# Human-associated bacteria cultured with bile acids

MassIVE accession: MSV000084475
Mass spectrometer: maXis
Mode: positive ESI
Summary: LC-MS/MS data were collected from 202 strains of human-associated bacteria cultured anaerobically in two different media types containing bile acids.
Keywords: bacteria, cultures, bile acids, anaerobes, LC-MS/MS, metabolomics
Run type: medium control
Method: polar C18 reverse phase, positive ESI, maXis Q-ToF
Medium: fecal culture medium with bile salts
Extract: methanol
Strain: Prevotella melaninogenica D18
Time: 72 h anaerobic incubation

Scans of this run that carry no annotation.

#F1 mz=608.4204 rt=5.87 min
357.278 100
449.260 33
358.285 32
431.248 16
467.267 12
432.246 7
195.138 6
339.266 5
403.271 5
175.148 4

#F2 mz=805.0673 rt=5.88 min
415.282 100
416.285 22
433.292 17
434.297 4
417.290 3
357.278 3
608.419 2
608.922 2

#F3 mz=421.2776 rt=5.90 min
357.281 100
411.196 31
358.278 29
161.137 24
359.276 22
418.303 20
123.114 16
412.214 15
410.205 14
409.179 13

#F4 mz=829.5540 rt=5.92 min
437.264 100
438.267 21
437.196 21
184.074 10
415.283 9
438.197 6
829.555 5
439.275 4
416.289 3
455.275 2

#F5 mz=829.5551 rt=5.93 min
437.264 100
438.266 22
437.193 13
184.073 9
415.280 9
829.560 5
438.198 4
455.273 3
757.523 3
439.199 2

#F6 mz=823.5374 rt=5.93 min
437.262 100
823.539 88
449.256 81
467.277 52
431.254 49
450.268 23
415.293 20
437.193 20
468.265 12
432.258 12

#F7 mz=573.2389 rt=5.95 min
437.264 100
438.270 37
439.275 20
505.243 11
431.252 9
455.275 7
321.262 7
438.219 7
119.087 7
449.254 7

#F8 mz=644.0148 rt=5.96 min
437.264 100
644.011 34
505.250 32
438.258 16
344.906 16
374.199 14
474.975 10
439.262 10
525.174 10
181.026 9

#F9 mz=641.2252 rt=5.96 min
437.264 100
505.256 28
573.240 22
574.246 17
415.282 14
438.266 13
455.266 13
128.955 12
117.994 11
628.187 11

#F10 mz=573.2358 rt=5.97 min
437.263 100
438.269 25
573.241 13
506.250 12
293.182 11
415.277 9
505.248 9
266.941 7
438.221 7
90.980 7

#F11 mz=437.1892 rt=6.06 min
437.193 100
145.101 9
248.127 9
128.953 8
405.157 8
81.072 7
186.822 7
261.181 7
397.170 6
349.173 6

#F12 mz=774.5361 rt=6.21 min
437.195 100
184.074 36
226.952 28
437.146 19
158.959 13
438.195 12
437.264 11
368.887 10
362.919 10
150.989 9

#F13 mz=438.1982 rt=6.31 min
303.178 100
233.110 85
238.970 85
263.168 85
279.200 83
261.150 81
137.056 69
164.921 61
218.882 61
324.332 59

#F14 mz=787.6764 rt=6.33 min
184.074 100
378.911 19
200.955 11
310.934 10
377.246 8
185.079 7
242.941 7
174.953 6
336.936 5
86.097 5

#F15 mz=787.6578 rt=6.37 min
184.073 100
158.965 11
310.927 10
124.998 10
378.923 6
446.907 6
242.933 6
185.075 5
541.798 4
164.994 3

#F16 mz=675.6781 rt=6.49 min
200.954 100
338.338 58
672.623 54
142.127 24
335.127 23
336.931 21
321.308 17
226.950 16
673.631 16
475.855 13

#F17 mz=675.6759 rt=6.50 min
200.951 100
672.624 46
336.927 41
338.342 32
339.349 19
90.977 15
673.606 11
639.614 8
153.123 8
161.008 8

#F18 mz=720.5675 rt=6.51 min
184.074 100
200.954 18
174.952 18
242.936 18
310.927 15
185.077 11
336.928 10
381.299 10
379.248 8
184.886 6

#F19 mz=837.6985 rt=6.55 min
184.074 100
656.608 30
226.953 22
185.073 20
362.932 20
430.914 19
778.610 17
204.087 17
780.584 14
781.582 14

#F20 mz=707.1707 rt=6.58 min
184.073 100
707.163 13
185.079 11
125.000 7
608.021 6
564.547 5
200.954 5
367.183 5
158.963 4
384.859 4

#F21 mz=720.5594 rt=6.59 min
184.073 100
579.535 23
200.952 17
174.953 14
310.928 11
86.096 10
666.490 10
542.495 9
580.546 9
446.903 8

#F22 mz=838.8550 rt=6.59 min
226.951 100
656.589 75
184.073 57
780.595 53
654.625 44
362.928 40
657.596 27
781.590 25
778.610 25
430.920 18

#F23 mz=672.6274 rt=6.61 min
672.619 100
200.951 66
268.942 10
472.931 10
184.075 9
338.348 8
124.973 8
310.840 8
197.048 8
205.091 7

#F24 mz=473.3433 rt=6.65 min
473.343 100
200.950 34
132.974 10
471.365 10
158.963 9
432.234 8
83.063 7
387.186 6
204.902 6
90.975 5

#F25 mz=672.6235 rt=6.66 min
672.622 100
200.952 40
90.977 13
226.953 10
655.234 8
333.292 7
193.027 6
335.139 6
283.275 6
466.105 6

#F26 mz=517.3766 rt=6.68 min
517.369 100
128.953 20
101.074 11
264.267 11
271.105 10
120.964 9
290.863 9
135.113 8
150.093 8
421.316 8

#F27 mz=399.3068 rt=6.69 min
399.308 100
397.287 12
109.104 11
354.409 10
90.980 9
333.258 8
283.269 8
349.269 8
101.060 7
119.048 7

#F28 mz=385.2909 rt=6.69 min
385.291 100
184.891 11
325.129 10
165.161 7
326.337 7
347.225 5
180.931 5
368.221 5
211.097 4

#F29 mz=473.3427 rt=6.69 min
473.344 100
200.952 39
354.290 13
471.319 11
132.964 8
201.951 7
309.264 7
417.306 7
311.113 7
407.209 7

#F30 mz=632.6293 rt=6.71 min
264.270 100
226.951 73
158.962 47
294.863 30
283.286 20
293.301 19
265.276 16
352.926 16
264.212 13
184.886 13

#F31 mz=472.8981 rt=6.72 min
200.950 100
471.338 10
329.150 9
470.112 9
283.078 8
347.910 7
439.265 7
205.060 7
128.953 7
405.993 7

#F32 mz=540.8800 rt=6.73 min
200.952 100
256.261 22
311.290 19
282.281 13
257.274 9
252.880 9
264.266 8
311.223 7
226.944 7
312.299 7

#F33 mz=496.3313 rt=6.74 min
226.951 100
158.965 89
496.326 40
90.977 34
283.256 12
123.047 12
493.218 11
494.568 11
226.215 11
361.213 10

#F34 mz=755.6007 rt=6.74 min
184.073 100
146.982 23
570.520 16
226.955 13
694.515 9
695.520 6
90.975 6
174.949 6
216.930 6
752.548 6

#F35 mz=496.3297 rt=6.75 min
226.954 100
158.965 91
496.328 89
83.059 36
90.976 35
437.209 15
322.137 10
493.230 9
109.101 9
184.893 9

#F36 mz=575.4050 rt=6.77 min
575.413 100
155.145 18
284.808 14
184.893 13
90.976 13
137.137 12
573.482 12
346.790 11
405.731 11
310.855 9

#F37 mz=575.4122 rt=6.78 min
575.417 100
200.951 18
270.235 17
346.789 16
184.892 10
345.800 9
237.163 9
437.198 9
572.478 9
158.968 9

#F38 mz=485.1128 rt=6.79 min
485.110 100
283.264 14
256.262 11
420.253 9
228.233 8
273.165 7
167.995 6
148.976 6
351.184 5
240.866 5

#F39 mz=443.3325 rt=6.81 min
443.329 100
428.193 8
403.239 7
225.042 7
125.080 7
184.886 7
95.086 7
327.177 7
441.359 7
395.365 6

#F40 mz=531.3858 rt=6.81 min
531.387 100
283.264 88
226.951 17
284.273 11
158.967 11
346.788 9
128.954 9
288.165 7
95.084 7
158.023 7

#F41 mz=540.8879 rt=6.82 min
200.951 100
256.261 47
283.264 32
311.293 21
284.297 21
264.273 19
252.271 17
265.270 11
285.305 9
88.078 7

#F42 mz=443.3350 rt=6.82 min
443.336 100
441.312 15
102.095 7
196.912 6
240.227 6
403.318 5
395.208 5
200.970 5
402.212 5
427.305 5

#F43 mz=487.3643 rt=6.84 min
487.359 100
485.114 17
90.978 14
228.234 12
158.968 10
431.203 10
229.242 9
282.071 8
484.518 8
136.023 8

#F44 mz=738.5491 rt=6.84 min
738.546 100
184.072 93
673.630 45
672.625 40
264.926 39
599.489 19
336.934 16
736.488 16
185.076 15
735.473 14

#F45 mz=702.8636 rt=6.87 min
184.074 100
226.952 79
90.978 16
158.965 15
362.927 14
124.998 10
294.862 6
294.937 4
563.540 4
361.232 4

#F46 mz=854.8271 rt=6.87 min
794.603 100
670.615 60
795.603 43
378.914 41
310.928 32
671.606 28
184.073 24
446.908 21
200.952 14
158.965 13

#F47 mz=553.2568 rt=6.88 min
553.256 100
550.629 19
551.637 13
419.182 12
420.188 5
264.268 4
298.350 3
265.276 3
311.297 3
252.268 2

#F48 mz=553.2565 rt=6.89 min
553.255 100
551.634 16
550.631 16
419.186 9
265.276 4
264.273 4
90.977 4
437.265 4
216.926 3
420.186 2

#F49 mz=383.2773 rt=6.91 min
383.276 100
282.288 11
136.075 9
238.135 8
315.182 7
340.348 7
184.069 6
209.078 6
381.191 6
177.044 6

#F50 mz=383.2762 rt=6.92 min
383.278 100
137.060 14
88.024 11
205.079 8
174.109 7
180.939 6
146.944 6
186.906 6
149.964 6
262.131 6

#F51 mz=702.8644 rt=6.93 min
226.951 100
184.073 55
158.965 21
90.976 12
362.931 6
185.078 6
371.178 4
377.270 4
294.946 3
442.951 3

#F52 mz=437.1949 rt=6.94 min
437.194 100
184.889 36
90.978 16
252.879 10
247.132 8
317.218 8
124.079 7
152.068 7
113.025 7
193.014 6

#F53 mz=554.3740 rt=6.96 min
554.372 100
551.628 25
264.265 18
216.924 14
284.814 13
158.966 12
264.932 11
311.290 10
552.321 10
509.333 10

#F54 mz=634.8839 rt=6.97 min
226.951 100
264.270 63
158.965 60
282.278 35
294.868 27
90.976 25
265.275 22
252.272 15
362.854 12
529.193 11

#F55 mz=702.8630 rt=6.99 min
226.951 100
184.072 83
158.963 23
362.924 22
90.977 19
294.937 9
430.912 7
294.863 7
174.950 6
200.951 5

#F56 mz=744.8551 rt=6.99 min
200.952 100
605.551 46
184.073 34
336.927 33
606.562 18
109.104 10
226.950 9
674.629 7
97.103 6
559.464 6

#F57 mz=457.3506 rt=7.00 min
457.351 100
184.889 34
185.888 13
181.123 8
252.869 7
158.968 7
120.987 7
88.078 6
353.317 6
206.933 6

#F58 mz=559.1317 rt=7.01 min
559.133 100
311.298 51
216.923 16
90.976 14
158.965 14
226.953 13
283.261 13
556.539 13
128.965 11
284.260 11

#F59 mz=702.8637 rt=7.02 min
226.952 100
184.073 52
158.964 19
362.928 16
90.976 10
294.861 7
227.957 5
135.082 4
700.641 4
160.965 3
